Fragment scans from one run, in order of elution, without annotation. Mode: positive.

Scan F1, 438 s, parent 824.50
750.435 100
801.386 70
805.413 90
806.450 65
809.434 81
810.439 68
815.457 68
816.445 79
817.478 82
819.350 65

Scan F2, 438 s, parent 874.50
836.490 24
850.473 28
851.484 23
852.504 26
854.478 25
860.499 100
861.496 68
862.478 52
864.487 56
866.438 36

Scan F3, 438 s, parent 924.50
905.475 100
906.242 42
906.449 58
906.504 64
907.466 44
908.286 40
908.475 74
918.444 40
920.507 46
921.533 57

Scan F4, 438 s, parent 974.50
952.582 30
960.505 63
961.511 63
963.496 39
964.325 27
964.513 39
965.539 26
969.182 30
971.561 54
972.603 100

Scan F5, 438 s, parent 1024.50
1001.484 59
1002.302 62
1003.529 100
1005.569 78
1007.500 53
1010.311 63
1012.569 59
1018.556 100
1020.544 57
1021.564 79

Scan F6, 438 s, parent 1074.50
862.285 81
1056.275 65
1056.637 100
1057.625 90
1061.810 70
1062.472 90
1064.269 100
1067.450 75
1068.720 60
1072.606 76

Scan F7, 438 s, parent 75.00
53.002 14
56.047 10
57.056 6
58.030 8
59.049 100
60.051 7
60.082 14
61.035 16
69.044 25
72.079 9

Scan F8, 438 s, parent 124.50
58.065 83
59.050 47
59.073 23
65.040 31
73.066 23
77.041 18
91.055 24
115.057 17
117.055 17
118.087 100

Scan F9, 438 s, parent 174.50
73.065 34
91.055 38
118.079 42
135.043 61
146.059 34
149.025 100
158.097 44
162.114 96
163.037 65
163.123 47

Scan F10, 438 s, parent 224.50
85.029 100
129.069 14
149.024 40
159.070 22
165.056 15
187.096 53
188.069 30
205.159 64
219.172 19
220.183 28

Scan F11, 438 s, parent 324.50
89.058 56
133.086 100
291.195 42
303.074 73
304.201 66
305.157 36
316.212 52
317.116 36
318.196 80
321.142 55

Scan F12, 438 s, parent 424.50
89.059 4
133.086 5
385.209 15
402.233 10
404.197 9
407.190 7
409.183 100
410.189 35
411.214 36
412.224 9

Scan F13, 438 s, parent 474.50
341.019 36
429.090 29
445.122 38
445.275 39
451.185 24
459.264 22
463.291 100
464.295 42
469.203 49
472.276 19

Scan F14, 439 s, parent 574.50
553.234 63
555.241 89
556.345 42
557.244 54
561.311 100
562.319 54
564.326 46
569.224 35
570.274 41
572.346 85

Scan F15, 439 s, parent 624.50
355.073 21
610.175 34
610.318 19
611.184 22
612.318 46
613.265 55
614.358 14
615.286 17
616.369 100
617.366 37

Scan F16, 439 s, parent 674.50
652.375 15
654.336 100
655.336 32
656.363 74
657.364 32
659.293 14
668.365 24
670.362 46
671.331 19
672.342 60

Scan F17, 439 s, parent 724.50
557.328 40
642.382 100
664.371 39
703.327 57
705.401 57
706.408 50
709.416 91
710.432 64
712.381 38
721.380 88

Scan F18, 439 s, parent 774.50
727.438 10
750.428 36
751.422 18
753.402 27
754.404 15
765.399 96
766.408 51
767.427 100
768.428 46
769.419 23

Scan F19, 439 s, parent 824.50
765.367 63
794.467 96
802.359 56
805.397 80
806.422 67
807.414 78
809.341 87
811.471 81
817.461 100
821.501 87

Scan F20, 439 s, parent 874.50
836.474 13
838.516 22
851.462 15
852.485 19
854.517 14
860.487 100
861.493 62
862.499 29
864.482 46
865.486 13

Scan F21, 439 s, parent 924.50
902.466 32
905.495 61
906.485 37
908.528 66
910.477 42
911.457 100
912.449 30
920.476 39
921.991 31
922.471 36

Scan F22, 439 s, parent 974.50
951.394 24
956.510 24
959.457 39
961.520 95
962.202 23
962.514 45
963.533 27
967.494 24
971.556 65
972.589 100

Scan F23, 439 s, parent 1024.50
1002.474 47
1003.506 47
1004.561 52
1005.568 79
1006.545 98
1010.317 51
1014.564 45
1016.623 47
1019.537 100
1020.536 60

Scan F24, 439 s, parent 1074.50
1056.519 38
1056.619 96
1057.478 33
1061.677 75
1063.514 63
1067.358 75
1067.658 67
1068.478 67
1070.655 33
1072.620 100

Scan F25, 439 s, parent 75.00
53.003 18
55.055 8
56.964 9
59.050 100
60.043 5
61.040 18
63.999 7
67.054 8
69.045 32
70.065 14

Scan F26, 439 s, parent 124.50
58.066 49
59.050 34
59.074 20
65.039 20
70.066 16
72.082 18
73.066 28
79.053 14
91.053 16
118.088 100

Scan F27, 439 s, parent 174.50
59.048 33
73.063 35
135.042 47
135.098 34
149.022 100
157.083 26
158.098 34
162.111 70
163.038 41
163.122 38

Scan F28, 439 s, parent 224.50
85.028 100
129.067 22
146.060 26
149.023 71
159.065 24
165.055 30
187.096 49
188.071 33
205.159 90
219.170 23

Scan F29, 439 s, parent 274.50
84.046 7
91.055 8
121.030 6
129.069 5
130.051 41
136.077 6
149.024 100
150.027 12
205.089 7
265.120 7

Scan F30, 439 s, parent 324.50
89.061 74
133.088 72
283.179 47
290.191 100
303.076 81
304.203 79
311.175 42
317.210 52
318.196 56
322.214 65

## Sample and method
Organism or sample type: Homo sapiens
Instrument: TripleTOF 5600+
Sample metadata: material: serum; clinical group: NASH with hepatocellular carcinoma; method: SWATH positive mode
Dataset: Metabolomics and Lipidomics Screening Reveal Reprogrammed Signaling Pathways toward Cancer Development in Non-Alcoholic Steatohepatitis
